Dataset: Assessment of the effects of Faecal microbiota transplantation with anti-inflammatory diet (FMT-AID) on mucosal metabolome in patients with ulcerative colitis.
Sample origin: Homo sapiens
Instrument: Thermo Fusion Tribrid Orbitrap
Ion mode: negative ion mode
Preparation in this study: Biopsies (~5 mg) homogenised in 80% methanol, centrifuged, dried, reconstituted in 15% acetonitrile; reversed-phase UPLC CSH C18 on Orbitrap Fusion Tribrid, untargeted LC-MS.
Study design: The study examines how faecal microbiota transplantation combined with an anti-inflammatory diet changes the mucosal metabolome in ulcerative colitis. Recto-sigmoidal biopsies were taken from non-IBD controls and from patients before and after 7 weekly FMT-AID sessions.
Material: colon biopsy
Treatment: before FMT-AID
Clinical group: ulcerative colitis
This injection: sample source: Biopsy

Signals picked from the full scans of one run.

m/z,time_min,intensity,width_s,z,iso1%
353.0092,8.30,1.4e4,9,-,-
306.1714,8.30,1.2e4,7,-,-
147.0450,8.30,1.2e4,12,-,-
180.0158,8.30,9.7e3,83,-,-
311.9500,8.30,9.0e3,7,-,-
175.0783,8.30,8.3e3,19,-,-
422.1759,8.33,8.1e4,7,1,23
387.2392,8.33,6.2e4,7,-,-
389.1245,8.33,5.4e4,14,1,20
193.7668,8.33,4.7e4,7,-,-
192.3385,8.33,4.6e4,7,-,-
333.0457,8.33,2.7e4,9,-,-
267.1605,8.33,2.6e4,7,-,-
193.0313,8.33,2.2e4,11,-,-
207.0301,8.33,2.1e4,19,-,-
193.3465,8.33,1.8e4,7,-,-
408.9688,8.33,1.5e4,14,-,-
295.1554,8.33,1.5e4,7,-,-
406.9687,8.33,1.4e4,11,-,-
236.0257,8.33,1.3e4,34,-,-
297.0364,8.33,1.1e4,91,-,-
355.1037,8.33,9.5e3,12,-,-
203.0866,8.33,9.1e3,41,-,-
608.2403,8.36,6.0e4,11,1,30
397.0131,8.36,5.9e4,16,1,17
458.9837,8.36,3.5e4,16,-,-
231.1240,8.36,2.2e4,7,-,-
611.2857,8.36,1.8e4,7,-,-
306.0768,8.36,1.3e4,18,-,-
337.1229,8.36,1.1e4,9,-,-
181.0142,8.36,9.7e3,50,-,-
239.1290,8.39,3.8e4,11,-,-
91.0133,8.39,3.6e4,18,-,-
287.1503,8.39,3.3e4,7,-,-
191.0352,8.39,1.4e4,7,-,-
400.1914,8.39,1.2e4,7,-,-
452.9671,8.39,9.9e3,11,-,-
532.9880,8.39,7.5e3,12,-,-
237.1134,8.42,3.4e4,14,-,-
277.0672,8.42,2.1e4,7,-,-
271.0502,8.42,1.8e4,7,-,-
222.9504,8.42,1.0e4,46,-,-
381.1921,8.42,1.0e4,41,-,-
254.9391,8.42,9.6e3,115,-,-
386.9843,8.42,9.0e3,11,-,-
520.9545,8.42,7.5e3,12,-,-
359.1251,8.45,4.7e4,7,-,-
465.0006,8.45,2.2e4,16,-,-
452.1501,8.45,2.0e4,9,-,-
526.9712,8.45,1.9e4,16,-,-
357.0982,8.45,1.3e4,11,-,-
281.0821,8.45,1.2e4,14,-,-
93.0344,8.45,6.5e3,12,-,-
171.1026,8.48,8.4e4,9,-,-
245.1396,8.48,4.7e4,11,-,-
266.0362,8.48,3.7e4,112,-,-
385.0931,8.48,2.2e4,9,-,-
211.0976,8.48,2.1e4,16,-,-
772.3376,8.48,2.0e4,16,1,34
289.1295,8.48,1.9e4,9,-,-
814.3845,8.48,1.5e4,9,-,-
245.0127,8.48,1.5e4,91,-,-
213.0745,8.48,1.4e4,11,-,-
301.1447,8.51,2.8e4,7,-,-
375.1663,8.51,2.2e4,9,-,-
341.1033,8.51,1.9e4,7,-,-
258.0205,8.51,1.5e4,108,-,-
130.9284,8.51,1.1e4,18,-,-
153.0031,8.51,8.9e3,34,-,-
114.0559,8.51,7.5e3,32,-,-
231.1602,8.51,7.1e3,9,-,-
155.0349,8.51,6.7e3,14,-,-
259.1189,8.51,5.6e3,20,-,-
537.1617,8.54,2.7e4,7,-,-
197.0819,8.54,2.6e4,12,-,-
174.0020,8.54,2.5e4,50,-,-
273.1710,8.54,2.2e4,14,-,-
437.1944,8.54,2.0e4,9,-,-
254.0543,8.54,1.6e4,53,-,-
180.0158,8.54,8.1e3,25,-,-
275.8799,8.54,6.8e3,20,-,-
267.0440,8.57,5.4e4,124,-,-
185.0819,8.57,3.6e4,46,-,-
177.0556,8.57,2.5e4,11,-,-
215.9218,8.57,2.5e4,60,-,-
267.1240,8.57,2.2e4,7,-,-
253.0507,8.57,2.0e4,7,-,-
204.9566,8.57,1.8e4,103,-,-
112.9989,8.57,1.7e4,74,-,-
453.1894,8.57,1.0e4,9,-,-
167.0713,8.57,8.0e3,27,-,-
252.0387,8.57,7.6e3,20,-,-
132.8677,8.57,7.1e3,16,-,-
164.9475,8.57,7.0e3,32,-,-
229.8743,8.57,6.9e3,9,-,-
285.1346,8.57,6.3e3,21,-,-
453.2860,8.60,1.0e5,7,1,27
466.2925,8.60,3.3e4,9,-,-
221.0798,8.60,2.4e4,9,-,-
360.2394,8.60,2.2e4,12,-,-
244.9717,8.60,2.2e4,48,-,-
367.2128,8.60,2.0e4,7,-,-
303.9137,8.60,1.3e4,34,-,-
299.9244,8.60,9.9e3,48,-,-
231.5532,8.60,8.7e3,16,-,-
237.0922,8.60,8.3e3,12,-,-
402.1230,8.60,7.5e3,12,-,-
234.9119,8.60,5.8e3,7,-,-
407.2805,8.63,3.6e4,7,-,-
203.1289,8.63,3.6e4,14,-,-
343.2128,8.63,3.4e4,28,-,-
185.0383,8.63,2.3e4,101,-,-
322.8869,8.63,2.0e4,57,-,-
155.0713,8.63,1.4e4,27,-,-
307.8907,8.63,1.1e4,21,-,-
273.1345,8.63,1.1e4,20,-,-
286.9699,8.63,1.0e4,44,-,-
207.9676,8.63,9.6e3,165,-,-
167.0349,8.63,9.5e3,220,-,-
237.0617,8.63,8.8e3,188,-,-
259.0102,8.63,8.8e3,20,-,-
246.9366,8.63,8.2e3,37,-,-
644.8519,8.63,6.8e3,21,-,-
170.8708,8.63,6.2e3,12,-,-
155.0017,8.63,5.8e3,11,-,-
173.9261,8.66,4.1e4,82,-,-
232.9148,8.66,1.8e4,57,-,-
319.1665,8.66,1.8e4,14,-,-
299.0901,8.66,1.7e4,9,-,-
262.0700,8.66,8.4e3,18,-,-
121.9439,8.66,8.1e3,36,-,-
359.2078,8.66,7.7e3,27,-,-
288.9367,8.66,7.5e3,32,-,-
153.0556,8.66,7.0e3,20,-,-
371.1614,8.66,5.9e3,12,-,-
371.2440,8.69,9.2e4,7,1,23
304.9142,8.69,5.5e4,60,-,-
172.9914,8.69,5.0e4,99,-,-
387.0076,8.69,3.4e4,7,-,-
313.1447,8.69,3.2e4,12,-,-
315.1603,8.69,2.6e4,12,-,-
449.2184,8.69,2.6e4,7,-,-
472.9536,8.69,2.0e4,7,-,-
294.9538,8.69,2.0e4,62,-,-
233.0573,8.69,1.7e4,119,-,-
112.9832,8.69,1.2e4,43,-,-
247.0648,8.69,8.9e3,18,-,-
246.0625,8.69,8.5e3,16,-,-
154.9961,8.69,7.1e3,23,-,-
258.1713,8.72,7.3e4,7,-,-
159.1026,8.72,6.0e4,9,-,-
90.9941,8.72,4.6e4,53,-,-
152.0352,8.72,4.5e4,44,-,-
373.1771,8.72,3.7e4,9,-,-
440.8891,8.72,3.3e4,48,-,-
362.2187,8.72,3.2e4,7,-,-
245.1396,8.72,2.7e4,11,-,-
508.8766,8.72,2.4e4,44,-,-
582.8810,8.72,1.3e4,43,-,-
361.2234,8.72,1.3e4,11,-,-
178.0509,8.72,1.2e4,18,-,-
171.9469,8.72,1.2e4,114,-,-
436.8773,8.72,1.1e4,36,-,-
112.9723,8.72,1.0e4,74,-,-
257.9138,8.72,8.6e3,25,-,-
102.9377,8.72,7.7e3,48,-,-
112.9885,8.72,5.9e3,16,-,-
157.0117,8.75,5.6e4,62,-,-
446.9060,8.75,5.4e4,55,-,-
372.9016,8.75,3.8e4,57,-,-
113.9888,8.75,3.5e4,91,-,-
514.8935,8.75,3.2e4,48,-,-
129.9362,8.75,2.8e4,83,-,-
407.2077,8.75,2.5e4,9,-,-
347.2441,8.75,1.6e4,9,-,-
368.8898,8.75,1.5e4,53,-,-
576.8640,8.75,1.5e4,43,-,-
313.1196,8.75,1.3e4,18,-,-
279.1239,8.75,8.4e3,7,-,-
181.0870,8.75,8.0e3,12,-,-
177.9030,8.75,7.8e3,25,-,-
163.0400,8.78,4.6e4,122,-,-
260.9164,8.78,4.5e4,76,-,-
171.0121,8.78,4.1e4,89,-,-
231.0516,8.78,3.4e4,82,-,-
207.0662,8.78,1.6e4,20,-,-
187.0400,8.78,1.4e4,7,-,-
259.9338,8.78,1.2e4,50,-,-
130.9286,8.78,1.0e4,25,-,-
240.0807,8.78,8.5e3,128,-,-
388.8739,8.78,8.3e3,37,-,-
239.0927,8.78,8.3e3,16,-,-
317.9516,8.78,6.5e3,12,-,-
146.9385,8.81,4.7e4,83,-,-
154.9740,8.81,2.8e4,101,-,-
257.0491,8.81,1.9e4,66,-,-
223.0959,8.81,1.9e4,11,-,-
300.9023,8.81,1.8e4,53,-,-
289.1560,8.81,1.3e4,9,-,-
268.9548,8.81,1.2e4,52,-,-
335.1615,8.81,8.5e3,9,-,-
231.1602,8.81,7.7e3,7,-,-
289.9344,8.81,7.5e3,36,-,-
397.0613,8.81,7.0e3,18,-,-
232.5612,8.84,4.3e4,112,-,-
317.1971,8.84,2.4e4,11,-,-
265.1083,8.84,2.1e4,11,-,-
213.0153,8.84,1.8e4,53,-,-
373.1329,8.84,1.6e4,87,-,-
320.8865,8.84,1.6e4,66,-,-
387.2391,8.84,1.5e4,12,-,-
281.1395,8.84,1.2e4,7,-,-
259.1552,8.84,1.2e4,12,-,-
218.9724,8.84,1.2e4,48,-,-
257.1396,8.84,1.1e4,46,-,-
102.9486,8.84,1.1e4,68,-,-
253.1447,8.84,8.6e3,16,-,-
130.9835,8.84,8.1e3,27,-,-
257.1661,8.87,4.1e4,11,-,-
258.9160,8.87,3.5e4,76,-,-
293.1609,8.87,3.3e4,7,-,-
379.1877,8.87,3.2e4,11,-,-
301.1560,8.87,1.8e4,9,-,-
243.9470,8.87,1.8e4,60,-,-
520.9105,8.87,1.3e4,48,-,-
408.2161,8.87,1.0e4,20,-,-
232.0439,8.87,8.1e3,12,-,-
91.0284,8.87,7.4e3,11,-,-
197.9632,8.87,7.3e3,21,-,-
248.9804,8.90,9.6e4,12,-,-
198.9316,8.90,3.2e4,76,-,-
345.2284,8.90,2.5e4,16,-,-
148.9187,8.90,2.5e4,83,-,-
262.9119,8.90,2.2e4,73,-,-
306.9193,8.90,2.1e4,53,-,-
330.8993,8.90,1.6e4,62,-,-
260.9023,8.90,1.4e4,71,-,-
464.8786,8.90,1.1e4,46,-,-
488.8944,8.90,8.4e3,11,-,-
193.9519,8.90,6.7e3,11,-,-
102.9566,8.93,7.3e4,62,-,-
223.0977,8.93,6.6e4,9,-,-
202.9971,8.93,6.0e4,117,-,-
384.9355,8.93,5.1e4,53,-,-
189.9316,8.93,2.5e4,85,-,-
390.8745,8.93,1.5e4,62,-,-
301.2022,8.93,1.5e4,12,-,-
160.9766,8.93,1.4e4,144,-,-
303.2179,8.93,1.1e4,11,-,-
324.8824,8.93,9.4e3,44,-,-
442.8941,8.93,8.6e3,25,-,-
188.9331,8.93,8.5e3,28,-,-
309.1020,8.93,7.9e3,41,-,-
456.8615,8.93,7.7e3,32,-,-
91.0131,8.95,4.2e4,27,-,-
246.0750,8.95,2.9e4,108,-,-
302.1974,8.95,2.2e4,9,-,-
394.8910,8.95,2.1e4,55,-,-
385.1869,8.95,1.9e4,7,-,-
299.9193,8.95,1.8e4,73,-,-
458.8618,8.95,1.5e4,50,-,-
176.9520,8.95,9.8e3,39,-,-
104.9288,8.95,7.4e3,37,-,-
395.9087,8.95,7.0e3,21,-,-
159.1026,8.98,9.9e4,11,-,-
91.0018,8.98,4.4e4,30,-,-
240.0515,8.98,3.4e4,11,-,-
396.8912,8.98,2.6e4,53,-,-
316.2131,8.98,2.4e4,11,-,-
102.9333,8.98,1.8e4,192,-,-
130.9286,8.98,1.6e4,50,-,-
374.9066,8.98,1.3e4,43,-,-
448.2378,8.98,9.5e3,7,-,-
154.0509,8.98,9.3e3,25,-,-
200.9864,8.98,8.4e3,37,-,-
164.0716,8.98,7.8e3,20,-,-
140.9860,9.01,6.4e4,238,-,-
154.9904,9.01,5.9e4,7,-,-
217.1446,9.01,4.3e4,11,-,-
225.1133,9.01,3.5e4,11,-,-
607.3143,9.01,3.5e4,12,-,-
166.0509,9.01,2.5e4,18,-,-
213.1133,9.01,1.8e4,23,-,-
203.0019,9.01,1.5e4,76,-,-
180.8996,9.01,1.3e4,59,-,-
203.4987,9.01,1.2e4,96,-,-
255.1603,9.01,1.1e4,27,-,-
379.9220,9.01,9.3e3,36,-,-
362.8754,9.01,9.1e3,30,-,-
164.0352,9.01,8.8e3,18,-,-
395.1825,9.04,7.3e4,7,-,-
253.1083,9.04,6.7e4,11,-,-
230.9970,9.04,6.6e4,75,-,-
209.0820,9.04,3.4e4,9,-,-
194.9058,9.04,3.0e4,101,-,-
287.1502,9.04,2.6e4,11,-,-
104.9537,9.04,2.5e4,64,-,-
362.9411,9.04,1.1e4,44,-,-
248.0725,9.04,1.0e4,99,-,-
325.9066,9.04,7.0e3,12,-,-
146.9232,9.07,5.9e4,85,-,-
483.2349,9.07,4.7e4,7,-,-
328.9039,9.07,3.8e4,69,-,-
452.9230,9.07,2.9e4,53,-,-
283.1552,9.07,1.7e4,20,-,-
315.1275,9.07,1.6e4,43,-,-
297.2437,9.07,9.1e3,28,-,-
252.9035,9.07,7.0e3,14,-,-
475.2678,9.10,6.8e4,5,-,-
432.2427,9.10,5.3e4,9,1,24
194.9243,9.10,4.4e4,83,-,-
417.2132,9.10,2.5e4,12,-,-
223.1341,9.10,2.0e4,7,-,-
271.1552,9.10,2.0e4,23,-,-
179.0713,9.10,1.8e4,16,-,-
367.1586,9.10,1.5e4,66,-,-
430.2270,9.10,1.1e4,16,-,-
383.2078,9.10,9.1e3,18,-,-
169.0869,9.13,8.9e4,18,-,-
357.1920,9.13,6.7e4,12,-,-
325.1661,9.13,4.4e4,12,-,-
91.0129,9.13,3.9e4,23,-,-
238.9318,9.13,2.5e4,57,-,-
326.9035,9.13,2.3e4,69,-,-
423.2964,9.13,1.4e4,11,-,-
183.1026,9.13,1.1e4,90,-,-
398.8868,9.13,1.1e4,44,-,-
328.8897,9.13,1.1e4,50,-,-
353.2000,9.13,1.1e4,14,-,-
175.0783,9.13,9.8e3,62,-,-
420.9068,9.13,9.3e3,41,-,-
116.9311,9.13,9.1e3,14,-,-
323.1248,9.13,8.7e3,48,-,-
100.9224,9.13,8.0e3,43,-,-
116.9422,9.13,7.7e3,28,-,-
431.1713,9.16,4.3e4,7,-,-
491.2865,9.16,3.0e4,14,-,-
289.0696,9.16,2.7e4,11,-,-
255.0728,9.16,2.0e4,11,-,-
267.0876,9.16,1.6e4,18,-,-
145.9416,9.16,1.1e4,60,-,-
257.9191,9.16,1.1e4,44,-,-
213.9639,9.16,1.0e4,75,-,-
68.9956,9.16,9.7e3,110,-,-
292.9869,9.16,8.8e3,27,-,-
237.1135,9.19,5.8e4,9,-,-
158.9784,9.19,5.7e4,85,-,-
589.3037,9.19,2.2e4,23,1,40
347.2440,9.19,1.1e4,7,-,-
606.2748,9.19,9.3e3,16,-,-
249.9640,9.19,8.9e3,46,-,-
224.0619,9.19,8.3e3,36,-,-
357.0933,9.22,7.7e4,7,-,-
227.1290,9.22,7.3e4,11,-,-
225.1497,9.22,4.4e4,7,-,-
241.1447,9.22,3.6e4,18,-,-
226.9661,9.22,3.1e4,75,-,-
199.1340,9.22,2.1e4,12,-,-
625.2617,9.22,2.1e4,11,-,-
211.1340,9.22,1.6e4,12,-,-
437.0551,9.22,1.4e4,53,-,-
148.9389,9.22,1.4e4,73,-,-
203.1289,9.22,1.1e4,12,-,-
100.9446,9.22,8.5e3,36,-,-
167.0349,9.22,8.0e3,18,-,-
349.2022,9.25,8.2e4,12,1,19
289.1059,9.25,8.1e4,7,-,-
313.1195,9.25,7.1e4,9,-,-
293.1185,9.25,4.3e4,9,-,-
305.0824,9.25,1.8e4,7,-,-
287.6119,9.25,1.2e4,83,-,-
315.1353,9.25,1.1e4,7,-,-
115.9342,9.25,8.0e3,30,-,-
367.2127,9.28,8.9e4,9,1,21
399.2026,9.28,8.1e4,9,-,-
431.2288,9.28,5.2e4,9,-,-
447.2026,9.28,3.6e4,7,-,-
319.1164,9.28,3.2e4,7,-,-
297.1345,9.28,3.0e4,7,-,-
201.0557,9.28,2.1e4,9,-,-
221.1184,9.28,1.9e4,9,-,-
389.1739,9.28,1.7e4,12,-,-
375.2754,9.28,1.3e4,11,-,-
201.1496,9.28,1.1e4,7,-,-
407.2400,9.31,8.5e4,7,-,-
294.1842,9.31,6.7e4,7,-,-
272.1869,9.31,6.6e4,9,-,-
437.2158,9.31,3.0e4,12,-,-
411.2390,9.31,2.7e4,16,-,-
451.2316,9.31,2.7e4,11,-,-
189.1285,9.31,1.8e4,7,-,-
159.9468,9.31,1.3e4,71,-,-
238.0776,9.31,1.2e4,62,-,-
465.3182,9.31,1.1e4,25,-,-
142.9288,9.31,7.6e3,16,-,-
462.2992,9.34,8.6e4,46,1,24
177.0920,9.34,6.1e4,9,-,-
403.2703,9.34,3.2e4,12,-,-
397.2206,9.34,3.2e4,7,-,-
235.0977,9.34,2.5e4,14,-,-
